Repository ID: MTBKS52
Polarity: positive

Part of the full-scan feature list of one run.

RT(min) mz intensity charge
0.06 142.967 1.6e1 -
0.07 114.968 1.0e1 -
0.11 145.932 1.5e1 -
0.15 142.960 1.2e1 -
0.16 102.093 1.9e1 -
0.19 130.971 2.9e1 -
0.19 113.965 4.9e1 -
0.20 155.009 2.3e1 -
0.24 117.936 1.4e1 -
0.25 158.965 4.7e1 -
0.29 185.992 1.5e1 -
0.30 117.940 1.5e1 -
0.31 158.002 1.2e1 -
0.33 135.945 1.0e1 -
0.34 142.965 1.9e1 -
0.35 128.956 2.7e1 -
0.36 143.962 1.8e1 -
0.36 145.934 2.5e1 -
0.37 118.949 1.0e1 -
0.38 158.964 4.1e1 -
0.41 128.958 2.8e1 -
0.42 135.951 1.0e1 -
0.43 130.968 3.1e1 -
0.43 139.975 1.4e1 -
0.45 185.998 1.1e1 -
0.49 155.009 1.3e1 -
0.52 118.946 1.0e1 -
0.53 102.095 1.7e1 -
0.54 186.966 1.4e1 -
0.55 130.967 2.4e1 -
0.55 145.931 1.1e1 -
0.56 113.968 4.4e1 -
0.57 139.966 1.6e1 -
0.63 143.964 2.0e1 -
0.63 145.935 1.5e1 -
0.63 155.007 2.5e1 -
0.64 102.092 1.6e1 -
0.66 146.169 3.8e1 -
0.66 128.954 2.4e1 -
0.67 117.938 1.6e1 -
0.70 296.949 5.9e1 -
0.70 123.045 4.8e1 -
0.70 615.863 4.2e1 -
0.70 727.848 3.9e1 -
0.70 105.007 2.9e1 -
0.70 470.917 1.6e1 -
0.70 667.779 1.6e1 -
0.71 497.910 5.4e1 -
0.71 529.872 5.2e1 -
0.71 755.843 5.0e1 -
0.71 584.884 4.3e1 -
0.71 871.816 3.6e1 -
0.71 869.827 3.5e1 -
0.71 582.896 3.4e1 -
0.71 567.849 3.1e1 -
0.71 733.754 3.0e1 -
0.71 189.101 2.7e1 -
0.71 398.839 2.5e1 -
0.71 156.020 1.7e1 -
0.71 900.278 1.5e1 -
0.71 387.947 1.4e1 -
0.72 100.028 5.9e1 -
0.72 127.028 5.4e1 -
0.72 785.816 4.7e1 -
0.72 614.862 4.7e1 -
0.72 442.880 4.6e1 -
0.72 704.777 4.0e1 -
0.72 451.904 3.7e1 -
0.72 263.941 3.6e1 -
0.72 185.967 3.5e1 -
0.72 117.951 3.3e1 -
0.72 152.042 3.1e1 -
0.72 900.774 2.7e1 -
0.72 110.312 2.2e1 -
0.72 684.821 2.2e1 -
0.72 514.806 2.2e1 -
0.72 884.791 2.1e1 -
0.72 942.778 2.1e1 -
0.72 599.810 2.1e1 -
0.72 151.954 2.0e1 -
0.72 843.811 1.8e1 -
0.72 203.975 1.7e1 -
0.72 797.798 1.0e1 -
0.73 147.054 5.6e1 -
0.73 110.267 5.6e1 -
0.73 116.989 3.4e1 -
0.73 115.995 3.2e1 -
0.80 756.562 3.8e1 -
0.85 322.976 2.9e1 -
0.87 118.089 4.3e1 -
0.87 177.066 2.0e1 -
0.89 304.161 4.6e1 -
0.92 115.042 3.9e1 -
0.93 613.159 4.4e1 -
0.93 1210.363 4.0e1 -
0.93 152.058 3.8e1 -
0.93 927.291 2.8e1 -
0.93 1659.531 1.9e1 -
0.94 643.172 4.1e1 -
0.94 1921.578 3.9e1 -
0.94 475.182 3.8e1 -
0.94 541.144 3.0e1 -
0.94 451.057 2.9e1 -
0.94 835.754 2.5e1 -
0.94 1038.840 2.4e1 -
0.95 738.147 6.1e1 -
0.95 696.217 5.2e1 2
0.95 380.823 4.4e1 -
0.95 525.662 3.3e1 -
0.95 541.135 3.1e1 -
0.95 381.640 2.8e1 -
0.96 576.106 4.5e1 -
0.96 119.094 2.9e1 -
0.96 264.029 4.7e1 -
0.96 1544.340 4.6e1 -
0.96 247.047 4.6e1 -
0.96 739.160 4.5e1 -
0.96 133.063 3.7e1 -
0.96 1142.257 3.4e1 -
0.97 314.102 2.6e1 -
0.98 965.175 5.3e1 -
0.98 280.953 5.3e1 -
0.98 1239.195 5.0e1 -
0.98 175.118 4.7e1 -
0.98 509.021 1.9e1 -
0.99 565.052 3.2e1 -
0.99 106.052 2.5e1 -
0.99 1482.309 2.1e1 -
0.99 222.944 2.0e1 -
1.00 1140.221 4.0e1 -
1.00 457.015 2.9e1 -
1.00 777.122 2.8e1 -
1.00 174.895 2.2e1 -
1.00 169.014 2.2e1 -
1.00 1391.262 1.7e1 -
1.00 210.940 1.3e1 -
1.01 1240.213 3.1e1 -
1.01 1221.233 1.8e1 -
1.01 805.181 4.6e1 1
1.01 873.084 1.3e1 -
1.02 799.124 5.9e1 -
1.03 724.192 5.6e1 -
1.03 775.128 2.8e1 -
1.03 463.067 2.1e1 -
1.03 841.188 1.8e1 -
1.03 542.134 1.6e1 -
1.03 451.065 1.6e1 -
1.03 1209.217 1.0e1 -
1.04 1065.303 6.0e1 -
1.04 577.116 1.5e1 -
1.05 1141.237 3.4e1 -
1.05 175.124 3.4e1 -
1.05 491.192 3.3e1 -
1.05 836.124 3.3e1 -
1.05 145.056 2.8e1 -
1.05 696.214 2.4e1 -
1.05 526.164 1.7e1 -
1.06 837.133 3.5e1 -
1.06 708.212 2.2e1 -
1.06 104.069 1.2e1 -
1.07 396.038 5.6e1 -
1.07 275.996 4.2e1 -
1.07 495.017 2.6e1 -
1.07 264.028 3.1e1 -
1.07 116.074 1.2e1 -
1.08 265.026 4.6e1 -
1.08 247.049 3.5e1 -
1.08 433.026 2.4e1 -
1.08 165.059 2.1e1 -
1.09 397.039 2.6e1 -
1.09 486.045 1.8e1 -
1.09 494.019 1.4e1 -
1.10 500.136 1.1e1 -
1.12 134.046 4.4e1 -
1.12 141.959 1.4e1 -
1.12 306.010 1.9e1 -
1.12 105.112 9.6e0 -
1.14 531.071 2.2e1 -
1.15 261.046 2.7e1 -
1.15 369.013 1.0e1 -
1.16 157.014 3.7e1 -
1.16 115.040 1.9e1 -
1.16 631.151 1.1e1 -
1.17 242.995 1.6e1 -
1.18 247.047 3.3e1 -
1.18 433.025 2.2e1 -
1.18 147.081 5.6e1 -
1.18 589.083 1.4e1 -
1.19 165.060 4.2e1 -
1.19 723.202 1.9e1 -
1.20 408.011 1.3e1 -
1.22 363.006 4.2e1 -
1.22 129.020 3.0e1 -
1.22 489.196 2.1e1 -
1.22 859.097 1.4e1 -
1.22 213.020 1.3e1 -
1.23 325.048 5.6e1 -
1.23 134.046 3.5e1 -
1.23 139.001 1.5e1 -
1.23 721.087 1.3e1 -
